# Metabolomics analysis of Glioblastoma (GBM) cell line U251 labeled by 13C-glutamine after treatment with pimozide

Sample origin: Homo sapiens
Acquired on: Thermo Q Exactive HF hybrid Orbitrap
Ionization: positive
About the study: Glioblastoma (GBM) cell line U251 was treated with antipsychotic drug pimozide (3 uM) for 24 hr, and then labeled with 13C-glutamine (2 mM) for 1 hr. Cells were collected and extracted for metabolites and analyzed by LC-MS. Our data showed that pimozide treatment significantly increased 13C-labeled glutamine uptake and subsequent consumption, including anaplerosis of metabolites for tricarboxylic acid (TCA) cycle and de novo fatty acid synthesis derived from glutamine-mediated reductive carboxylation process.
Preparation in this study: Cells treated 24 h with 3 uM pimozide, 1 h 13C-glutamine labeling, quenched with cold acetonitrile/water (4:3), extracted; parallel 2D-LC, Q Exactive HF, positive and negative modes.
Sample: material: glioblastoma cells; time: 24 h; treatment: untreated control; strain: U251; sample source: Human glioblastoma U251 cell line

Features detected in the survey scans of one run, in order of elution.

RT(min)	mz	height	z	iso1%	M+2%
12.52	287.089	4.6e5	1	14	-
12.52	299.088	3.0e5	-	-	-
12.52	121.101	2.1e5	-	-	-
12.52	170.117	2.0e5	-	-	-
12.52	345.151	1.1e6	-	-	-
12.52	441.297	4.5e5	1	33	-
12.52	271.115	9.6e5	-	-	-
12.53	287.147	2.0e5	-	-	-
12.54	210.110	2.2e5	-	-	-
12.54	457.270	1.8e5	-	-	-
12.54	255.120	1.5e5	-	-	-
12.55	144.982	2.6e5	-	-	-
12.55	210.170	9.1e5	-	-	-
12.55	721.503	6.1e5	-	-	-
12.55	117.091	2.8e5	-	-	-
12.56	239.126	2.6e5	-	-	-
12.56	681.480	6.7e5	1	23	-
12.56	722.506	3.5e5	1	27	-
12.58	663.452	7.9e5	1	48	-
12.60	685.432	3.1e5	1	43	-
12.60	694.492	2.1e5	1	44	-
12.60	377.145	1.6e5	-	-	-
12.64	272.185	3.1e5	-	-	-
12.65	320.188	7.1e5	-	-	-
12.65	322.185	3.4e5	-	-	-
12.67	321.191	1.5e5	-	-	-
12.68	160.598	5.4e5	-	-	-
12.70	161.596	1.8e5	-	-	-
12.70	234.133	1.6e5	-	-	-
12.72	284.109	1.7e5	1	16	-
12.73	267.120	4.1e5	1	14	-
12.74	268.175	7.7e5	1	13	-
12.80	328.196	6.6e5	1	16	-
12.80	209.078	3.5e5	-	-	-
12.82	282.191	1.1e6	1	14	-
12.86	155.974	2.6e5	-	-	-
12.86	223.094	1.7e5	-	-	-
12.86	563.315	1.6e5	2	67	-
12.87	254.102	3.3e5	-	-	-
12.87	276.084	2.6e5	1	15	-
12.87	232.154	2.3e5	1	12	-
12.88	298.186	5.2e5	1	17	-
12.90	239.089	2.4e5	1	12	-
12.90	255.181	2.6e5	-	-	-
12.96	432.279	1.1e6	1	21	4
12.99	111.117	3.5e5	-	-	-
13.00	350.279	2.1e5	1	26	-
13.02	182.154	1.6e5	-	-	-
13.04	184.169	3.1e5	-	-	-
13.04	488.312	2.0e5	3	87	-
13.05	481.374	2.1e5	1	30	-
13.05	566.303	3.0e5	2	62	-
13.06	243.206	3.1e5	-	-	-
13.07	276.180	1.8e5	1	16	-
13.08	340.259	5.2e5	1	21	-
13.08	262.165	3.0e5	-	-	-
13.08	245.138	1.8e5	-	-	-
13.08	267.120	5.4e5	1	13	-
13.16	199.094	2.2e5	-	-	-
13.18	382.306	1.8e5	1	23	-
13.19	211.095	2.7e5	-	-	-
13.21	560.798	6.8e5	2	61	-
13.21	295.114	4.5e5	1	15	-
13.23	304.175	2.1e5	-	-	-
13.24	364.259	4.7e5	1	22	-
13.24	290.159	4.6e5	1	16	-
13.25	114.066	2.3e5	-	-	-
13.26	256.154	2.5e5	1	12	-
13.27	204.123	3.3e5	-	-	-
13.27	97.101	2.1e5	-	-	-
13.27	187.096	2.0e5	-	-	-
13.27	93.070	1.7e5	-	-	-
13.27	216.122	1.6e5	-	-	-
13.27	375.248	3.4e5	-	-	-
13.27	246.181	2.7e5	-	-	-
13.27	135.080	8.9e5	-	-	-
13.27	232.091	5.5e5	1	12	-
13.27	91.054	2.7e5	-	-	-
13.27	209.078	2.4e5	-	-	-
13.27	290.050	1.6e5	-	-	-
13.27	224.074	3.5e5	-	-	-
13.27	69.045	2.9e5	-	-	-
13.28	171.102	2.8e5	-	-	-
13.28	74.060	2.6e5	-	-	-
13.28	79.054	1.6e5	-	-	-
13.28	125.115	4.0e5	-	-	-
13.28	109.101	3.9e5	-	-	-
13.28	108.089	1.5e5	-	-	-
13.31	155.106	2.6e5	-	-	-
13.31	253.141	4.8e5	-	-	-
13.32	366.274	1.9e5	1	26	-
13.33	372.222	2.7e5	1	19	-
13.34	476.306	8.0e5	1	24	5
13.35	223.094	1.9e5	1	12	-
13.37	312.201	4.8e5	1	16	-
13.38	307.753	2.4e5	2	45	-
13.38	239.088	1.6e5	1	14	-
13.39	269.136	2.7e5	1	14	-
13.39	199.130	2.8e5	1	9	-
13.41	213.112	3.5e5	-	-	-
13.44	342.211	2.4e5	1	18	-
13.44	255.132	3.5e5	1	13	-
13.44	233.149	3.1e5	-	-	-
13.44	215.138	7.3e5	-	-	-
13.51	327.263	1.7e5	1	20	-
13.53	185.117	1.9e5	1	10	-
13.54	509.369	1.6e5	1	32	-
13.55	326.216	2.0e5	-	-	-
13.58	340.195	4.7e5	-	-	-
13.58	260.149	3.1e5	1	14	-
13.61	499.803	4.0e5	2	59	-
13.62	271.115	5.1e5	1	12	-
13.67	170.096	1.9e5	-	-	-
13.67	290.159	2.6e5	-	-	-
13.67	313.161	1.6e5	-	-	-
13.68	520.332	6.2e5	1	25	6
13.68	283.115	2.8e5	1	13	-
13.68	295.114	2.1e5	-	-	-
13.68	278.159	1.8e5	-	-	-
13.68	74.060	2.7e5	-	-	-
13.69	276.126	3.4e5	1	14	5
13.73	139.075	3.0e5	-	-	-
13.77	263.084	1.0e6	1	15	4
13.82	495.390	1.2e6	1	32	6
13.83	209.117	2.2e5	1	13	-
13.85	481.258	2.4e5	1	18	-
13.85	172.133	4.3e5	1	10	15
13.85	283.151	2.0e5	-	-	-
13.87	241.143	1.7e5	-	-	-
13.87	241.068	1.8e5	1	10	-
13.90	457.138	3.8e5	1	23	7
13.92	493.374	2.8e5	1	28	-
13.93	290.196	4.3e5	-	-	-
13.93	312.178	3.0e5	1	15	-
13.95	308.255	1.8e5	2	27	-
13.95	614.497	1.6e5	1	39	9
13.96	307.753	4.4e5	1	11	-
13.97	288.180	2.7e5	1	16	-
13.99	253.104	1.8e5	-	-	-
14.00	564.357	4.3e5	1	29	7
14.00	313.161	2.4e5	-	-	-
14.00	283.151	2.2e5	1	15	-
14.01	273.206	3.8e5	2	35	-
14.01	283.115	3.1e5	-	-	-
14.01	278.159	2.4e5	-	-	-
14.02	495.390	3.6e5	-	-	-
14.03	457.138	4.0e5	1	22	6
14.04	155.085	1.6e5	-	-	-
14.06	341.156	1.8e5	-	-	-
14.09	237.148	3.5e5	-	-	-
14.09	74.060	3.0e5	-	-	-
14.10	200.128	5.7e5	-	-	-
14.10	171.101	5.4e5	-	-	-
14.11	111.080	7.5e5	-	-	-
14.11	271.115	6.6e5	-	-	-
14.11	153.091	4.3e5	-	-	-
14.12	123.080	1.2e6	1	8	-
14.12	121.101	4.4e5	-	-	-
14.12	230.138	2.3e5	-	-	-
14.12	125.096	2.0e5	1	9	-
14.12	208.133	1.5e5	-	-	-
14.12	260.185	1.6e5	1	17	-
14.13	453.343	6.1e5	1	27	4
14.14	184.105	1.8e5	1	10	-
14.16	244.154	1.9e5	-	-	-
14.17	95.085	4.0e5	1	9	-
14.21	237.110	2.2e5	1	14	-
14.21	295.151	3.2e5	1	14	-
14.21	232.154	3.1e5	-	-	-
14.22	621.810	2.1e5	2	74	-
14.25	213.146	4.2e5	-	-	-
14.26	69.070	2.0e5	-	-	-
14.26	74.060	2.8e5	-	-	-
14.27	163.111	1.6e5	1	14	-
14.29	608.385	2.6e5	1	30	-
14.29	288.180	1.9e5	1	16	-
14.35	409.251	1.8e5	3	69	-
14.45	249.169	2.1e5	1	12	-
14.51	109.101	4.9e5	1	9	-
14.54	652.409	1.9e5	1	30	-
14.54	335.222	1.9e5	2	33	-
14.55	179.063	4.6e5	-	-	-
14.56	167.106	4.6e5	-	-	-
14.56	202.143	4.0e5	1	12	-
14.57	288.180	2.4e5	-	-	-
14.57	185.117	2.2e5	-	-	-
14.58	142.122	1.7e5	-	-	-
14.58	295.151	1.7e5	-	-	-
14.61	272.149	4.6e5	1	13	-
14.61	260.149	2.3e5	-	-	-
14.61	268.211	2.2e5	1	15	-
14.61	273.167	5.7e5	-	-	-
14.61	74.060	2.8e5	-	-	-
14.61	280.151	1.8e5	-	-	-
14.62	234.133	1.2e6	1	11	-
14.62	173.080	3.7e5	-	-	-
14.62	285.130	2.8e5	1	15	-
14.62	258.169	2.0e5	1	15	-
14.62	239.089	1.0e6	1	11	-
14.63	225.110	1.9e5	-	-	-
